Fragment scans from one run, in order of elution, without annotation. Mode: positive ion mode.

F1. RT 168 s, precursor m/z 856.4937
856.4904 [9] 838.4819 [12] 570.2801 [10] 569.2778 [25] 460.1854 [16] 442.1735 [30] 398.3021 [27] 397.2990 [100] 359.1334 [12] 270.1930 [26] 243.1550 [14] 229.1386 [11] 211.1261 [42] 199.1249 [11] 183.1288 [22] 156.0792 [14] 121.0383 [13] 116.0431 [9]

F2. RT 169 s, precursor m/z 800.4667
800.4653 [14] 598.3311 [8] 558.2806 [7] 557.2780 [20] 513.2759 [12] 495.2643 [5] 446.1909 [7] 445.1930 [30] 444.1902 [100] 442.3215 [12] 360.1374 [11] 359.1336 [47] 331.1375 [17] 244.1751 [28] 199.1254 [6] 182.0433 [10] 137.1078 [10] 90.0242 [7]

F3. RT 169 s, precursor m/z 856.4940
856.4938 [9] 838.4808 [12] 570.2805 [9] 569.2773 [21] 460.1847 [15] 443.1777 [10] 442.1746 [33] 398.3022 [27] 397.2988 [100] 359.1342 [12] 270.1932 [27] 243.1552 [15] 229.1383 [10] 211.1262 [41] 199.1252 [10] 183.1289 [20] 156.0790 [17] 121.0379 [16]

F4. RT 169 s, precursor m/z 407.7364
371.2830 [14] 360.1385 [15] 359.1339 [47] 332.1419 [16] 331.1379 [68] 329.2330 [11] 244.1744 [17] 183.0479 [9] 182.0981 [10] 182.0429 [85] 155.1194 [9] 150.0677 [13] 137.1075 [54] 126.9950 [11] 121.0377 [34] 100.0827 [100] 98.9965 [9] 90.0239 [19]

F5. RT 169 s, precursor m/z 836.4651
836.4639 [100] 834.4488 [19] 684.3307 [1] 683.3300 [4] 682.3255 [10] 681.3109 [2] 680.3099 [5] 595.2781 [1] 594.2786 [5] 593.2776 [15] 571.2973 [1] 537.2462 [1] 484.1833 [1] 460.1859 [1] 444.1913 [3] 412.1623 [2] 359.1331 [3] 270.1927 [3]

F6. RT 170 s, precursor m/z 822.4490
822.4490 [100] 669.3128 [10] 668.3098 [28] 598.2748 [4] 597.2717 [12] 557.2767 [14] 513.2768 [4] 468.3388 [6] 444.1891 [4] 430.1733 [14] 397.3002 [6] 383.2834 [5] 359.1330 [11] 270.1930 [7] 199.1253 [39] 171.1285 [4] 156.0789 [7] 116.0428 [4]

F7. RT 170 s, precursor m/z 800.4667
800.4664 [14] 598.3298 [8] 558.2799 [7] 557.2775 [19] 513.2750 [12] 495.2636 [6] 446.1905 [8] 445.1931 [27] 444.1898 [100] 442.3222 [11] 360.1367 [11] 359.1337 [50] 331.1374 [16] 244.1756 [27] 199.1255 [7] 182.0432 [10] 137.1077 [11] 90.0242 [6]

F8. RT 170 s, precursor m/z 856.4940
856.4934 [8] 838.4832 [13] 569.2784 [22] 460.1848 [12] 443.1782 [8] 442.1739 [29] 430.1736 [7] 398.3026 [24] 397.2993 [100] 359.1348 [11] 270.1927 [24] 243.1553 [14] 229.1384 [10] 211.1265 [36] 199.1247 [9] 183.1287 [18] 156.0789 [15] 121.0384 [13]

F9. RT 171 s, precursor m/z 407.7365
371.2831 [15] 360.1383 [12] 359.1333 [52] 332.1403 [13] 331.1367 [61] 244.1743 [12] 217.1367 [8] 182.0978 [18] 182.0430 [77] 175.0879 [9] 154.0464 [9] 150.0686 [12] 137.1078 [55] 126.9956 [14] 121.0378 [37] 100.0826 [100] 98.9964 [9] 90.0247 [19]

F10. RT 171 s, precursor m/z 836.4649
836.4636 [100] 834.4492 [24] 683.3298 [4] 682.3257 [10] 681.3149 [2] 680.3103 [5] 595.2783 [2] 594.2784 [6] 593.2762 [13] 571.2923 [2] 537.2478 [1] 484.1843 [1] 444.1902 [3] 442.1736 [1] 412.1607 [2] 359.1346 [2] 331.1373 [1] 270.1920 [2]

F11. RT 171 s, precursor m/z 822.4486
822.4485 [100] 669.3121 [10] 668.3106 [29] 597.2731 [12] 557.2756 [18] 513.2741 [5] 468.3375 [9] 444.1912 [6] 430.1752 [15] 397.2974 [7] 383.2824 [6] 359.1343 [12] 331.1382 [5] 270.1922 [9] 199.1250 [47] 156.0793 [9] 128.0813 [6] 116.0426 [7]

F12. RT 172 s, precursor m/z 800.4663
800.4651 [13] 598.3304 [7] 558.2802 [8] 557.2765 [19] 513.2748 [12] 495.2643 [6] 446.1904 [8] 445.1928 [27] 444.1902 [100] 442.3221 [11] 360.1364 [11] 359.1343 [48] 331.1379 [15] 244.1752 [25] 199.1253 [7] 182.0429 [10] 137.1077 [10] 90.0240 [6]

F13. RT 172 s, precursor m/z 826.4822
826.4836 [12] 824.4504 [20] 823.4521 [47] 822.4479 [13] 669.3114 [12] 558.2820 [11] 557.2778 [30] 468.3390 [16] 444.1894 [12] 430.1742 [28] 397.3002 [14] 383.2829 [15] 359.1332 [24] 270.1935 [14] 199.1252 [100] 171.1277 [11] 156.0786 [17] 128.0812 [10]

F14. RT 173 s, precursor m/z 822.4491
822.4485 [100] 669.3139 [11] 668.3111 [27] 598.2751 [5] 597.2706 [8] 557.2783 [14] 513.2754 [5] 468.3390 [7] 444.1913 [4] 430.1743 [13] 397.2991 [5] 383.2814 [8] 359.1339 [9] 331.1382 [5] 270.1931 [5] 199.1252 [38] 171.1289 [5] 156.0786 [8]

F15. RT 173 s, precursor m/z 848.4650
848.4651 [100] 845.4926 [1] 818.4697 [1] 696.3339 [1] 695.3270 [7] 694.3265 [18] 580.2697 [1] 579.2601 [4] 470.1682 [2] 452.1570 [1] 445.1921 [1] 444.1904 [1] 359.1290 [1] 336.1807 [1] 272.1986 [1] 270.1945 [2] 155.1345 [1] 116.0438 [1]

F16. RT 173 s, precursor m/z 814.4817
814.4800 [16] 571.2946 [23] 543.2607 [13] 513.2756 [13] 456.3374 [15] 445.1930 [26] 444.1899 [100] 430.1736 [13] 371.2827 [32] 360.1373 [12] 359.1340 [60] 331.1375 [21] 270.1930 [44] 213.1422 [24] 182.0429 [14] 156.0792 [47] 128.0811 [14] 116.0432 [28]

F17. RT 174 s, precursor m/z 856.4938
838.4824 [12] 570.2840 [8] 569.2772 [22] 460.1840 [15] 442.1742 [30] 430.1713 [9] 398.3034 [23] 397.2988 [100] 359.1331 [12] 270.1929 [27] 243.1547 [16] 229.1385 [9] 211.1259 [40] 183.1291 [18] 156.0794 [16] 121.0385 [14] 116.0431 [11] 100.0832 [9]

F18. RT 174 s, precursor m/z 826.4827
826.4783 [19] 824.4532 [35] 823.4531 [89] 822.4485 [21] 669.3137 [21] 557.2765 [32] 468.3383 [18] 444.1877 [20] 431.1770 [11] 430.1738 [22] 397.2991 [11] 383.2840 [25] 359.1334 [27] 270.1934 [16] 200.1274 [11] 199.1251 [100] 156.0787 [24] 128.0805 [11]

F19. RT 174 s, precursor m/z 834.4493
834.4483 [100] 695.3307 [1] 694.3306 [3] 683.3294 [1] 682.3212 [4] 681.3138 [6] 680.3116 [17] 594.2809 [2] 593.2784 [5] 583.2576 [2] 571.2965 [2] 537.2498 [1] 444.1901 [2] 395.2837 [3] 359.1355 [1] 268.1755 [2] 213.1420 [1] 156.0792 [2]

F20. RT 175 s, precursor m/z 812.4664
812.4655 [11] 543.2614 [16] 513.2748 [9] 446.1909 [9] 445.1935 [28] 444.1898 [100] 430.1738 [11] 371.2818 [10] 360.1363 [13] 359.1338 [53] 331.1375 [21] 271.1957 [9] 270.1927 [47] 256.1759 [14] 182.0431 [12] 156.0788 [16] 137.1073 [8] 116.0432 [34]

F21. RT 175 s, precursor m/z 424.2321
424.2308 [4] 406.2193 [4] 394.2025 [5] 393.2097 [3] 392.2048 [9] 388.2522 [6] 372.2395 [10] 371.2452 [9] 370.2428 [36] 359.2254 [4] 358.2243 [30] 357.2294 [24] 356.2263 [100] 334.2637 [4] 320.2488 [15] 120.0753 [20] 102.0621 [5] 88.0438 [4]

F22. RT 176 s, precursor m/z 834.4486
834.4498 [100] 695.3301 [2] 694.3275 [5] 682.3163 [3] 681.3113 [6] 680.3105 [16] 594.2822 [1] 593.2745 [2] 583.2570 [2] 571.2962 [1] 537.2467 [1] 444.1914 [2] 395.2819 [4] 359.1356 [1] 268.1758 [2] 213.1415 [1] 156.0794 [2] 116.0436 [1]

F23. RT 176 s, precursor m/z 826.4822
826.4803 [24] 824.4509 [16] 823.4506 [44] 571.2896 [25] 557.2767 [20] 468.3375 [22] 445.1947 [16] 444.1896 [60] 384.2851 [18] 383.2828 [100] 359.1334 [38] 331.1366 [14] 256.1765 [25] 213.1412 [26] 199.1250 [50] 156.0797 [50] 128.0808 [15] 116.0432 [14]

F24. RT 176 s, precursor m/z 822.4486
822.4487 [100] 669.3106 [12] 668.3109 [31] 597.2734 [11] 571.2913 [22] 468.3382 [12] 444.1890 [49] 384.2872 [13] 383.2831 [73] 359.1342 [33] 270.1902 [12] 256.1766 [24] 213.1412 [17] 199.1261 [26] 156.0789 [42] 128.0809 [14] 116.0434 [19] 100.0830 [11]

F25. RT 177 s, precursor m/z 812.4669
812.4677 [12] 544.2637 [6] 543.2607 [16] 513.2755 [6] 446.1906 [7] 445.1932 [28] 444.1893 [100] 430.1730 [16] 360.1370 [12] 359.1333 [55] 331.1368 [24] 271.1949 [8] 270.1924 [48] 256.1758 [15] 182.0432 [11] 156.0794 [7] 137.1079 [7] 116.0433 [35]

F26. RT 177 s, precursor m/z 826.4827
826.4821 [19] 823.4531 [9] 572.2960 [15] 571.2932 [31] 468.3401 [16] 445.1934 [15] 444.1902 [65] 384.2862 [21] 383.2823 [100] 359.1346 [22] 331.1390 [10] 256.1760 [38] 213.1425 [31] 199.1255 [12] 182.0975 [11] 156.0792 [59] 128.0809 [15] 116.0432 [16]

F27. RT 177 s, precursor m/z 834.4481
834.4491 [100] 832.4918 [1] 695.3325 [1] 694.3264 [5] 683.3273 [1] 682.3127 [2] 681.3116 [5] 680.3088 [15] 583.2574 [1] 571.2950 [1] 537.2467 [1] 444.1906 [2] 396.2823 [1] 395.2805 [2] 268.1771 [1] 157.0836 [1] 156.0786 [2] 100.0801 [1]

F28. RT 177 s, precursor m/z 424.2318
424.2307 [4] 406.2168 [3] 394.2018 [8] 392.2055 [10] 388.2539 [6] 372.2372 [8] 371.2469 [8] 370.2412 [34] 359.2275 [7] 358.2225 [29] 357.2286 [26] 356.2268 [100] 334.2640 [5] 321.2534 [4] 320.2487 [11] 120.0749 [15] 114.1001 [4] 88.0438 [6]

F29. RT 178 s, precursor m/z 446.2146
443.2910 [5] 414.2342 [4] 412.2330 [37] 411.2409 [15] 410.2361 [100] 386.2425 [7] 375.2615 [16] 374.2574 [58] 170.0966 [4]

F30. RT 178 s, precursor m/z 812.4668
812.4656 [15] 544.2646 [7] 543.2615 [21] 513.2734 [7] 454.3224 [6] 446.1913 [9] 445.1926 [27] 444.1900 [100] 430.1740 [17] 360.1371 [12] 359.1336 [57] 331.1385 [20] 271.1958 [11] 270.1929 [58] 256.1761 [15] 182.0432 [12] 137.1089 [6] 116.0432 [35]

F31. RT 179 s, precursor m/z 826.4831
826.4796 [19] 572.2971 [12] 571.2937 [33] 468.3397 [11] 445.1928 [14] 444.1901 [63] 384.2869 [21] 383.2830 [100] 359.1337 [25] 331.1383 [8] 256.1759 [39] 243.1550 [12] 213.1417 [24] 182.0976 [12] 156.0794 [51] 128.0812 [15] 116.0432 [18] 100.0828 [9]

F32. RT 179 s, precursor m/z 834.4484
834.4487 [100] 832.4768 [1] 831.4935 [2] 695.3275 [2] 694.3297 [5] 683.3116 [1] 682.3130 [3] 681.3132 [5] 680.3108 [18] 583.2550 [2] 571.2899 [1] 565.2406 [1] 444.1877 [2] 395.2828 [3] 268.1786 [2] 213.1419 [1] 156.0786 [2] 128.0812 [1]

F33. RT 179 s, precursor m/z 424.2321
424.2335 [4] 394.2022 [8] 392.2047 [11] 388.2550 [8] 372.2395 [7] 371.2446 [9] 370.2422 [40] 359.2292 [5] 358.2248 [30] 357.2300 [26] 356.2264 [100] 334.2643 [7] 321.2534 [4] 320.2464 [16] 120.0748 [16] 114.1002 [5] 102.0622 [4] 88.0437 [3]

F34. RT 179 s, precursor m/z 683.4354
683.4354 [100] 649.1750 [1] 648.1774 [1] 647.1794 [3] 605.1818 [1] 603.1823 [1]

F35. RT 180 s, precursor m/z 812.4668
812.4667 [12] 544.2643 [7] 543.2627 [20] 513.2745 [7] 454.3234 [6] 446.1893 [7] 445.1924 [28] 444.1899 [100] 430.1732 [17] 360.1382 [13] 359.1340 [59] 331.1375 [21] 271.1957 [10] 270.1929 [45] 256.1765 [20] 182.0436 [12] 137.1075 [9] 116.0433 [42]

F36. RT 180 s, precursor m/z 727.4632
727.4625 [100]

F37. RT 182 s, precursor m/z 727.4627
727.4627 [100]

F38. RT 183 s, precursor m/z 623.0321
623.0318 [100] 558.0150 [29] 541.0078 [10] 540.0040 [89] 477.9856 [35] 475.9896 [21] 457.9793 [5] 455.9826 [18] 415.9660 [12] 413.9696 [13] 395.9590 [4] 393.9635 [22] 353.9469 [5] 351.9501 [9] 331.9434 [12] 291.9259 [4] 289.9308 [6] 287.9346 [4]

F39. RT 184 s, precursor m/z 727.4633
727.4628 [100]

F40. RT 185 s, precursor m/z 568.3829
536.3550 [6] 477.3369 [14] 476.3328 [51] 445.3096 [16] 444.3054 [43] 374.2600 [7] 356.2495 [18] 267.1642 [9] 266.1609 [54] 249.1337 [11] 210.1303 [6] 196.1139 [11] 179.1043 [12] 179.0864 [11] 178.1020 [100] 161.0735 [35] 133.0757 [6] 122.0336 [7]

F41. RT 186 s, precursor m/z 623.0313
623.0314 [100] 558.0150 [28] 541.0085 [9] 540.0038 [87] 478.9827 [4] 477.9855 [33] 475.9900 [21] 457.9785 [6] 455.9824 [16] 415.9658 [12] 413.9698 [12] 393.9637 [19] 353.9467 [4] 351.9511 [7] 331.9431 [10] 289.9312 [6] 287.9360 [4] 269.9232 [4]

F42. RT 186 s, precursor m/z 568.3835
477.3358 [12] 476.3328 [40] 445.3080 [11] 444.3052 [38] 374.2600 [6] 356.2495 [17] 267.1640 [8] 266.1616 [44] 249.1330 [9] 196.1145 [9] 179.1041 [14] 179.0870 [12] 178.1019 [100] 162.0762 [5] 161.0736 [35] 160.0901 [6] 133.0759 [7] 122.0334 [7]

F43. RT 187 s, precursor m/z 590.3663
590.3651 [100] 548.3513 [2] 531.3452 [7] 530.3434 [15] 460.3001 [3] 442.2856 [3] 417.3101 [1] 416.3069 [4] 306.1933 [2] 291.2187 [4] 266.1613 [1] 247.1914 [4] 178.1010 [3] 177.0916 [1] 165.0683 [1] 133.0604 [5] 121.0382 [1] 89.0284 [2]

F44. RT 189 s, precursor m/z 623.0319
623.0317 [100] 558.0153 [28] 541.0059 [9] 540.0042 [85] 478.9859 [4] 477.9854 [32] 475.9891 [19] 457.9791 [5] 455.9825 [18] 415.9665 [11] 413.9705 [12] 393.9634 [18] 353.9469 [4] 351.9517 [7] 331.9437 [9] 290.9158 [4] 289.9315 [5] 269.9237 [4]

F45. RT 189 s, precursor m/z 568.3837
536.3576 [5] 477.3361 [15] 476.3335 [48] 445.3080 [15] 444.3059 [43] 374.2626 [9] 356.2496 [17] 267.1637 [9] 266.1618 [57] 249.1334 [11] 196.1141 [10] 179.1042 [13] 179.0866 [13] 178.1020 [100] 161.0739 [34] 160.0895 [6] 133.0756 [7] 122.0333 [6]

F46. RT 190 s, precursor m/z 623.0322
623.0317 [100] 558.0151 [31] 541.0060 [9] 540.0040 [97] 478.9844 [5] 477.9854 [37] 475.9889 [22] 457.9784 [6] 455.9828 [20] 415.9657 [13] 413.9702 [15] 393.9638 [22] 353.9462 [4] 351.9509 [9] 331.9435 [11] 290.9144 [4] 289.9305 [6] 269.9229 [4]

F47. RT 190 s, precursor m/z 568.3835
477.3355 [14] 476.3323 [48] 448.2318 [7] 445.3098 [11] 444.3051 [38] 374.2621 [8] 357.2532 [6] 356.2495 [16] 267.1617 [9] 266.1610 [47] 249.1341 [10] 196.1143 [9] 179.1055 [10] 179.0858 [12] 178.1019 [100] 161.0741 [34] 133.0754 [9] 122.0338 [7]

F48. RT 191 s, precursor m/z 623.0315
623.0317 [100] 558.0156 [30] 541.0063 [10] 540.0038 [92] 477.9853 [34] 475.9891 [21] 457.9785 [5] 455.9830 [17] 415.9659 [14] 413.9699 [13] 393.9633 [21] 373.9562 [4] 353.9468 [4] 351.9508 [7] 331.9436 [11] 290.9156 [4] 289.9315 [6] 269.9236 [4]

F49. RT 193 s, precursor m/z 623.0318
623.0319 [100] 558.0151 [30] 541.0072 [10] 540.0042 [89] 478.9844 [5] 477.9850 [34] 475.9901 [20] 457.9774 [6] 455.9826 [18] 415.9661 [13] 413.9699 [14] 393.9637 [23] 373.9559 [5] 353.9462 [5] 351.9506 [8] 331.9433 [11] 290.9153 [5] 289.9303 [6]

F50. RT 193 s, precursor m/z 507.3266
507.3254 [100] 477.3345 [3] 476.3322 [8] 445.3081 [2] 444.3056 [7] 381.1807 [1] 374.2611 [1] 357.2565 [1] 356.2495 [3] 267.1633 [2] 266.1608 [12] 196.1136 [2] 179.1026 [3] 178.1018 [28] 161.0739 [8] 160.0893 [2] 133.0762 [2] 122.0340 [2]

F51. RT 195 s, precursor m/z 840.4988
840.4977 [27] 598.3304 [9] 572.2973 [15] 571.2939 [39] 513.2761 [8] 482.3551 [12] 445.1931 [18] 444.1902 [68] 398.3024 [25] 397.2991 [100] 359.1342 [27] 270.1927 [34] 243.1550 [15] 213.1420 [25] 182.0968 [9] 156.0791 [44] 128.0811 [11] 116.0435 [15]

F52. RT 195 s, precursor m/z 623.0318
623.0317 [100] 558.0149 [25] 541.0069 [8] 540.0037 [83] 477.9853 [33] 475.9891 [18] 457.9780 [5] 455.9820 [16] 415.9660 [11] 413.9706 [12] 395.9599 [4] 393.9641 [19] 353.9456 [4] 351.9513 [7] 333.9385 [4] 331.9428 [9] 289.9299 [5]

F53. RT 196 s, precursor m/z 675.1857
675.1858 [8] 455.1307 [5] 453.1335 [9] 437.1246 [17] 419.1136 [10] 417.1533 [7] 224.0382 [7] 223.0366 [66] 217.0814 [7] 215.0678 [57] 199.0418 [6] 198.0397 [76] 196.0429 [12] 195.0395 [100] 184.0227 [22] 180.0280 [6] 166.0106 [6] 86.0648 [9]

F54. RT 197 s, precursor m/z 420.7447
398.3031 [7] 397.2990 [28] 359.1338 [28] 355.2502 [11] 332.1400 [8] 331.1375 [40] 270.1926 [25] 243.1546 [23] 201.1048 [13] 182.0431 [51] 154.0457 [6] 150.0681 [7] 137.1080 [21] 126.9952 [11] 121.0380 [24] 116.0432 [35] 101.0859 [8] 100.0827 [100]

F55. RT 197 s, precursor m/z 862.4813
862.4807 [100] 710.3417 [1] 709.3458 [2] 708.3418 [6] 595.2764 [1] 594.2793 [2] 593.2773 [6] 484.1859 [1] 462.2015 [1] 444.1906 [1] 412.1634 [1] 371.6528 [1]

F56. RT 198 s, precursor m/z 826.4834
826.4824 [13] 711.4180 [4] 598.3308 [6] 558.2810 [8] 557.2780 [23] 513.2756 [7] 468.3394 [6] 446.1915 [8] 445.1935 [29] 444.1904 [100] 360.1369 [10] 359.1341 [41] 331.1379 [13] 271.1962 [8] 270.1929 [48] 182.0433 [7] 137.1079 [4] 116.0433 [23]

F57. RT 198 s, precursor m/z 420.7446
398.3027 [6] 397.2990 [28] 359.1335 [24] 355.2503 [10] 332.1399 [8] 331.1376 [36] 270.1929 [21] 243.1549 [20] 201.1048 [13] 182.0431 [49] 154.0456 [8] 150.0677 [7] 137.1077 [19] 126.9953 [9] 121.0382 [23] 116.0434 [34] 101.0858 [7] 100.0828 [100]

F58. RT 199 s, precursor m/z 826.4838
826.4828 [13] 598.3312 [6] 558.2809 [7] 557.2777 [19] 513.2766 [7] 495.2654 [4] 468.3390 [6] 446.1917 [8] 445.1935 [29] 444.1905 [100] 360.1371 [9] 359.1342 [40] 331.1381 [12] 271.1965 [8] 270.1930 [46] 182.0433 [6] 137.1079 [4] 116.0434 [23]

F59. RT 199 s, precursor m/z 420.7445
398.3026 [6] 397.2991 [27] 359.1335 [24] 355.2509 [9] 332.1407 [8] 331.1376 [39] 270.1928 [23] 243.1550 [19] 201.1050 [12] 182.0432 [48] 154.0455 [7] 150.0677 [7] 137.1076 [20] 126.9954 [8] 121.0381 [22] 116.0433 [36] 101.0857 [7] 100.0827 [100]

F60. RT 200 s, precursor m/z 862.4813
862.4816 [100] 710.3469 [1] 709.3465 [3] 708.3436 [7] 595.2827 [1] 594.2794 [2] 593.2772 [7] 571.2892 [1] 484.1847 [1] 444.1888 [1] 439.7219 [1] 412.1596 [1] 371.6548 [1] 359.1339 [1] 182.0988 [1] 156.0788 [1]

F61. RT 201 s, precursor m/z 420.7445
397.2991 [19] 359.1337 [23] 355.2507 [7] 332.1410 [9] 331.1376 [37] 270.1927 [21] 243.1551 [19] 201.1048 [12] 183.0470 [6] 182.0433 [49] 154.0462 [7] 150.0678 [8] 137.1080 [19] 126.9951 [7] 121.0380 [24] 116.0436 [39] 101.0861 [7] 100.0827 [100]

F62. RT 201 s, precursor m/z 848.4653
848.4653 [100] 845.5005 [1] 696.3293 [2] 695.3303 [8] 694.3273 [19] 597.2703 [2] 575.2975 [1] 551.2614 [1] 448.1928 [1] 447.1930 [1] 446.1926 [1] 399.3062 [1] 398.3020 [1] 397.3012 [1] 362.1347 [1] 271.1951 [1] 157.0817 [1] 156.0787 [1]

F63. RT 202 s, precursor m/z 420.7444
398.3009 [5] 397.2998 [25] 359.1339 [25] 355.2498 [9] 332.1398 [8] 331.1375 [36] 270.1928 [22] 243.1545 [21] 201.1050 [11] 182.0431 [48] 154.0454 [7] 150.0681 [8] 137.1078 [18] 126.9955 [9] 121.0381 [22] 116.0434 [35] 101.0863 [7] 100.0828 [100]

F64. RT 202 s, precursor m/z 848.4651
848.4651 [100] 696.3288 [2] 695.3297 [8] 694.3276 [20] 597.2728 [1] 575.2966 [1] 551.2651 [1] 448.1920 [1] 447.1926 [1] 446.1918 [1] 400.3095 [1] 399.3046 [1] 398.3037 [2] 397.2992 [1] 271.1959 [1] 270.1923 [1] 213.1421 [1] 156.0793 [1]

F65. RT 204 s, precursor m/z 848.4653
848.4649 [100] 845.5103 [1] 697.3332 [1] 696.3286 [2] 695.3303 [7] 694.3268 [18] 597.2706 [1] 575.2988 [1] 551.2655 [1] 448.1924 [1] 447.1931 [1] 400.3057 [1] 399.3063 [1] 398.3032 [1] 397.2972 [1] 270.1939 [1] 156.0786 [1]

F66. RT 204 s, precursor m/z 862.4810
862.4813 [100] 859.5137 [1] 710.3466 [1] 709.3448 [3] 708.3450 [7] 594.2783 [2] 593.2773 [7] 571.2931 [1] 484.1848 [1] 466.1713 [1] 463.2054 [1] 462.2027 [1] 444.1911 [1] 412.1600 [1] 397.2982 [1] 359.1345 [1] 213.1418 [1] 156.0791 [1]

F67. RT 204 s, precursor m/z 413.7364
383.2829 [6] 376.2732 [11] 360.1365 [8] 359.1333 [34] 332.1400 [6] 331.1376 [40] 270.1925 [6] 264.1086 [6] 229.1385 [26] 182.0430 [55] 150.0685 [10] 137.1079 [15] 126.9952 [8] 121.0385 [17] 117.0457 [6] 116.0436 [100] 86.0650 [13] 70.0315 [7]

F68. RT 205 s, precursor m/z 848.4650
848.4651 [100] 697.3304 [1] 696.3298 [2] 695.3304 [8] 694.3269 [22] 598.2767 [1] 597.2735 [2] 551.2656 [1]

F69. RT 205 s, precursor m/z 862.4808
862.4809 [100] 860.5151 [1] 859.5146 [2] 709.3483 [3] 708.3437 [7] 594.2828 [2] 593.2778 [7] 590.3063 [1] 589.3019 [1] 463.2046 [3] 462.2010 [6] 412.1603 [1] 397.2973 [2] 377.1478 [1] 213.1430 [1] 200.0555 [1] 182.0976 [1] 156.0784 [3]

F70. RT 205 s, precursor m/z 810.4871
810.4867 [21] 568.3187 [8] 542.2858 [14] 541.2817 [40] 482.3544 [9] 415.1807 [18] 414.1787 [69] 398.3025 [29] 397.2990 [100] 329.1224 [28] 270.1932 [32] 243.1560 [18] 213.1424 [25] 182.0974 [11] 156.0792 [45] 128.0808 [10] 116.0431 [15] 100.0826 [8]

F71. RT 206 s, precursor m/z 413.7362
383.2820 [7] 376.2737 [15] 360.1380 [7] 359.1332 [37] 332.1424 [9] 331.1383 [51] 264.1077 [7] 229.1387 [29] 183.0456 [8] 182.0432 [57] 154.0456 [6] 150.0679 [11] 137.1076 [21] 135.0551 [7] 126.9954 [11] 121.0381 [19] 116.0432 [100] 86.0653 [17]

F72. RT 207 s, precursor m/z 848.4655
848.4653 [100] 697.3331 [1] 696.3292 [3] 695.3294 [9] 694.3269 [25] 598.2723 [1] 597.2701 [2] 579.2587 [1] 552.2665 [1] 551.2627 [1] 336.1803 [1]

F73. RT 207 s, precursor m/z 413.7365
383.2805 [9] 376.2759 [20] 360.1358 [10] 359.1355 [35] 332.1440 [13] 331.1372 [56] 264.1098 [9] 229.1379 [38] 183.0441 [8] 182.0429 [79] 154.0466 [8] 150.0680 [13] 137.1073 [32] 126.9953 [15] 121.0377 [24] 116.0433 [100] 86.0649 [18] 70.0323 [9]

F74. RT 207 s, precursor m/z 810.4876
810.4867 [23] 568.3199 [10] 542.2850 [15] 541.2825 [40] 482.3544 [8] 415.1802 [17] 414.1786 [58] 398.3023 [24] 397.2990 [100] 329.1223 [26] 270.1924 [33] 243.1554 [16] 213.1419 [19] 182.0966 [9] 182.0436 [7] 156.0791 [33] 128.0811 [11] 116.0437 [14]

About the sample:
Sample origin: Lyngbya sp.
Acquired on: impact HD
This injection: extract: dichloromethane-methanol (2:1); setting: Panama; material: cyanobacterial biomass
Study: Moorena bouillonii extracts
Keywords: Cyanobacterium, Moorena bouillonii
Repository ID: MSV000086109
